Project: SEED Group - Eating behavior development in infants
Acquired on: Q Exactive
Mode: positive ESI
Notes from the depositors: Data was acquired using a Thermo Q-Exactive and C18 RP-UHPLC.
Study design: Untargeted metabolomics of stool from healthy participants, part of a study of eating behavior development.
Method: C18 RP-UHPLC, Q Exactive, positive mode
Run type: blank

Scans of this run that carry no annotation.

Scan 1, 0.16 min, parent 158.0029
55.9349|12 72.9374|2 78.9972|10 84.9598|2 88.9685|3 90.9477|3 97.0076|44 106.9920|48 107.9504|2 111.9683|2 125.0025|100 125.9610|3 128.9507|13 135.9454|6 146.9613|7 153.9560|4

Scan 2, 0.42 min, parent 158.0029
55.9348|10 72.9373|2 78.9971|9 84.9598|2 88.9684|3 90.9476|2 97.0076|44 106.9919|46 107.9503|2 111.9683|3 125.0025|100 125.9610|2 128.9506|11 135.9453|5 146.9612|7 153.9559|4

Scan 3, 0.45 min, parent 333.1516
75.0436|2 84.9597|8 135.0026|15 138.1551|2 149.0602|3 184.9682|2 199.2466|2 220.9048|2 227.2007|20 232.9292|2 232.9630|2 292.9243|2 301.3747|3 302.8955|8 310.3770|8 310.8762|2 317.3712|4 319.3830|12 321.3838|2 321.8871|3 322.9278|2 329.8924|2 330.8931|3 333.1518|100

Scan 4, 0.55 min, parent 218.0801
56.9652|4 81.0336|3 84.0807|4 84.9598|34 88.9526|5 95.0488|3 98.9751|3 102.9703|6 131.0014|4 149.0121|6 162.9211|5 172.9523|4 173.0123|6 176.0705|3 177.0073|4 180.9312|7 182.9357|9 190.0860|6 191.0230|5 191.9412|26 192.9397|3 194.9434|41 195.9434|5 199.9960|7 200.1281|100 200.1638|8 200.9258|8 200.9467|16 201.1317|4 201.9457|4 205.9391|2 208.9259|3 218.0809|27

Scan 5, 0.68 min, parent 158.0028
55.9349|8 78.9972|9 88.9684|2 90.9477|2 97.0076|44 106.9919|45 111.9682|2 125.0025|100 125.9610|3 128.9507|11 135.9453|5 146.9613|6 153.9559|3

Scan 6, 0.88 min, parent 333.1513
57.0703|2 84.9597|10 135.0029|14 227.2007|17 264.9307|2 288.8997|2 293.8864|2 294.8731|3 302.8951|6 310.3759|7 311.8980|2 312.8790|2 314.8798|2 315.8807|2 316.0112|2 317.3730|2 319.3811|9 319.8808|2 320.8854|7 321.8852|2 325.3589|2 326.3742|2 329.8954|2 331.3695|2 333.1516|100

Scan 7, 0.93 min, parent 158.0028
55.9348|9 78.9971|10 84.9597|2 88.9684|2 97.0076|44 106.9919|46 125.0024|100 125.9610|2 128.9506|9 135.9452|4 146.9612|6 153.9558|3

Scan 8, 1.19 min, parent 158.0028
55.9348|8 78.9971|10 88.9684|2 97.0076|45 106.9919|45 125.0024|100 128.9506|8 135.9453|4 146.9612|5 153.9558|3

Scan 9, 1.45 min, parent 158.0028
55.9348|7 78.9971|9 97.0075|44 106.9919|46 125.0024|100 125.9609|2 128.9506|8 135.9453|4 146.9612|5 153.9558|3

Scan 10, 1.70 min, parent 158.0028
55.9349|7 78.9972|10 84.9597|2 97.0076|44 106.9919|47 125.0025|100 128.9506|7 135.9453|4 146.9612|5 153.9558|2

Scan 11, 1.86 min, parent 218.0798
56.9652|4 81.0337|4 84.9597|24 88.9526|2 95.0490|5 102.9702|5 131.0014|4 149.0122|10 172.0755|4 172.9523|5 173.0120|5 176.0709|4 177.0075|4 180.9312|5 182.9359|5 190.0857|6 191.9413|16 194.9435|26 199.9972|4 200.0710|4 200.1280|100 200.1650|6 200.9261|7 200.9466|12 201.9454|2 205.9392|2 208.9255|4 218.0807|29

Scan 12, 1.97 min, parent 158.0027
78.9972|11 97.0076|43 106.9919|51 125.0024|100 158.0028|2

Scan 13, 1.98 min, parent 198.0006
84.9598|3 97.0076|4 106.9919|10 125.0025|23 156.9743|8 158.0028|10 174.9849|100 175.9845|2 176.0132|5 179.9902|4 198.0008|32

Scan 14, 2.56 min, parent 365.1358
58.0655|5 63.0755|4 70.0320|5 171.1376|25 184.8885|52 227.2003|8 300.8857|20 365.1345|100

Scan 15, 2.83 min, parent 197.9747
54.0809|4 61.0168|4 62.9821|100 86.0965|5 90.9765|8 95.8572|5 129.9871|63

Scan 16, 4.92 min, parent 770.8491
59.0495|32 65.9244|3 90.9767|49 158.9641|61 175.1319|3 203.1844|3 226.9515|100 228.2596|3 298.3731|4 334.2601|3 362.9282|7

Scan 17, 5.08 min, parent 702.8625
59.0496|9 90.9766|49 98.1359|2 145.8984|2 158.9641|69 226.9518|100 362.9264|9

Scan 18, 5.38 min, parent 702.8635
59.0497|4 59.9160|2 62.9467|2 78.9852|2 87.0437|3 90.9766|50 98.1139|2 158.9642|58 164.0688|3 226.9516|100 230.0795|3 362.9270|10 513.2957|3 528.0252|3

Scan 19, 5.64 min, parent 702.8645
57.0706|3 90.9765|51 131.0190|4 158.9641|57 179.1116|4 226.9515|100 294.9392|5 362.9274|16 443.9362|4

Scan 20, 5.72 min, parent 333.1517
62.9821|7 80.9479|17 90.9766|6 106.0321|3 107.9669|4 129.9875|41 144.0841|4 197.9750|4 198.0169|14 311.0671|3 333.1518|100

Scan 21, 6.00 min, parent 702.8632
90.9766|55 158.9641|62 226.9516|100 294.9380|3 362.9265|13 430.9137|2

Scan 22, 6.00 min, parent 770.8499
90.9766|49 158.9641|57 226.9516|100 294.9380|4 362.9265|17 430.9137|5

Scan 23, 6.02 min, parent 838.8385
90.9766|41 158.9641|51 226.9516|100 294.9382|4 362.9265|17 430.9141|10

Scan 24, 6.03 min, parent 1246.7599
83.9919|2 90.9767|29 92.8649|2 158.9643|34 214.9365|3 226.9515|100 362.9265|10 430.9149|5 613.2058|3 1091.5317|3

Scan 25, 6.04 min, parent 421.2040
80.9476|10 86.0960|2 90.9445|2 90.9762|10 146.9809|10 157.1837|2 158.9633|3 216.9224|2 226.9508|2 227.2005|14 291.2044|2 321.1426|6 421.2021|100

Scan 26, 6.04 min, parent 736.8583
52.0281|3 67.0298|3 67.0735|3 76.0186|4 90.9766|92 158.9641|60 215.2307|4 226.9288|5 226.9516|100 290.9602|4 315.0034|5 362.9252|5 449.0752|4 451.4860|4 621.6120|4

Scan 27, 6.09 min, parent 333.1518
90.9765|2 106.9761|2 128.9535|3 129.9876|12 157.9223|2 165.2135|2 227.2006|12 236.8381|2 274.7851|2 333.1515|100

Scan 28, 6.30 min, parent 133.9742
56.9652|2 64.9275|3 72.9373|2 74.9377|5 80.9954|2 84.9597|12 87.0997|4 89.0019|31 90.0006|100 91.0004|31 92.9486|3 98.0072|16 99.0059|54 100.0057|19 101.0111|14 102.0103|3 102.9701|3 108.0112|2 110.0164|2 113.0166|2 113.9635|7 115.9639|5 117.9594|11 118.9594|5 119.9571|25 120.9653|5 121.9566|7 123.9643|3 131.9742|3 133.9745|2

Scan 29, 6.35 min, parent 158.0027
55.9348|4 56.0499|2 56.9652|4 74.9378|11 76.9331|6 78.9971|9 84.9597|13 86.0964|4 92.9481|4 97.0076|46 102.9703|3 106.9919|45 111.9683|3 112.1120|11 115.9640|25 117.9594|15 125.0025|100 128.0191|9 128.9506|4 129.9789|2 133.9745|10 134.9715|2 135.9700|6 146.9613|3 148.0184|2

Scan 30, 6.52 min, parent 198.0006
84.9597|19 97.0075|6 102.9702|4 106.9918|19 113.9636|5 115.9639|3 125.0024|44 129.9786|3 131.9737|2 156.9746|7 158.0027|21 166.9500|2 169.9442|3 170.1169|3 174.9848|100 175.9553|8 175.9837|3 176.0131|11 179.9900|4 183.9415|3 184.9602|5 198.0007|38

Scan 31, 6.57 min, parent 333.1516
79.9399|2 84.9596|14 135.0030|4 149.0595|3 186.9228|2 192.9109|3 227.2003|26 232.9284|7 250.9380|5 278.8837|2 282.9435|2 286.8602|2 291.8632|5 293.8950|3 294.8732|2 298.8965|2 317.3743|3 324.2990|2 333.1516|100

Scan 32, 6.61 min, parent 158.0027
55.9348|7 78.9971|8 84.9597|3 86.0964|3 97.0076|45 106.9919|43 111.9682|5 112.1120|7 125.0024|100 125.9610|2 128.9506|8 129.9788|3 135.9453|4 146.9613|5 153.9558|2

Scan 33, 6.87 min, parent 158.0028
55.9348|22 72.9373|4 78.9971|9 88.9684|5 90.9476|5 97.0075|43 106.9919|45 107.9503|4 111.9682|6 112.1119|3 125.0024|100 125.9609|5 128.9506|23 129.9788|3 135.9453|11 146.9612|14 153.9558|7

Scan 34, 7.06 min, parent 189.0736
56.9651|12 81.0336|6 84.9597|100 88.0758|2 88.9525|4 102.9701|20 103.9554|2 105.9629|2 116.9660|3 119.0014|2 120.9808|8 121.0076|2 121.0649|4 121.9660|28 139.0183|2 139.9822|6 143.9966|5 144.9815|2 148.9769|5 149.9616|2 152.9527|5 161.9580|17 162.0911|5 163.0285|7 166.9499|9 166.9884|5 167.9780|9 170.9628|9 172.0966|8 175.9553|46 176.9543|4 184.9603|21 185.0297|5 189.0731|4

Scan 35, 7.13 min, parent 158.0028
55.9349|12 72.9373|3 78.9972|11 88.9684|3 90.9476|3 97.0076|43 106.9919|50 107.9504|2 111.9683|3 125.0025|100 125.9610|3 128.9506|15 135.9453|7 146.9612|8 153.9559|4

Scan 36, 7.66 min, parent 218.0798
56.9653|4 72.0810|3 84.0807|3 84.9597|28 95.0491|4 102.9702|6 131.0017|4 149.0125|6 162.9209|3 173.0125|5 176.0708|3 177.0073|3 180.9315|7 182.9360|6 190.0857|5 191.0224|5 191.9415|18 194.9435|28 195.9425|3 199.9966|5 200.0722|3 200.1280|100 200.1642|10 200.9258|6 200.9465|12 201.1314|4 208.9264|4 218.0809|25

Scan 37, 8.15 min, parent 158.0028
55.9348|9 78.9971|9 90.9476|2 97.0075|44 106.9919|44 125.0024|100 125.9608|2 128.9506|9 135.9452|4 146.9612|6 153.9558|3

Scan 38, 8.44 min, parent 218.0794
56.9652|6 84.0808|4 84.9598|35 88.9526|4 95.0491|4 102.9700|8 131.0017|4 149.0123|7 152.1070|4 156.1028|3 162.9205|5 172.9519|5 173.0120|6 176.9330|4 177.0075|4 180.9308|10 182.9358|5 190.0853|6 191.0232|6 191.9411|22 192.9405|4 194.9433|36 195.9424|3 198.9418|2 199.9966|6 200.0712|4 200.1279|100 200.1652|6 200.9257|8 200.9464|14 201.1314|5 201.9451|2 203.9337|5 208.9258|5 212.9384|2 218.0806|32

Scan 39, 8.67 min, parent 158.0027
55.9348|7 78.9971|8 97.0075|45 106.9918|44 125.0024|100 125.9609|2 128.9505|8 135.9452|4 146.9611|5 153.9558|3

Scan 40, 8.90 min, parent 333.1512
84.9597|4 92.1155|2 95.0853|2 135.0028|27 149.0597|3 150.0630|2 227.2003|16 243.2977|2 292.8962|2 297.9971|3 302.8934|10 310.3786|4 319.3817|10 320.8862|7 329.8907|3 333.1514|100
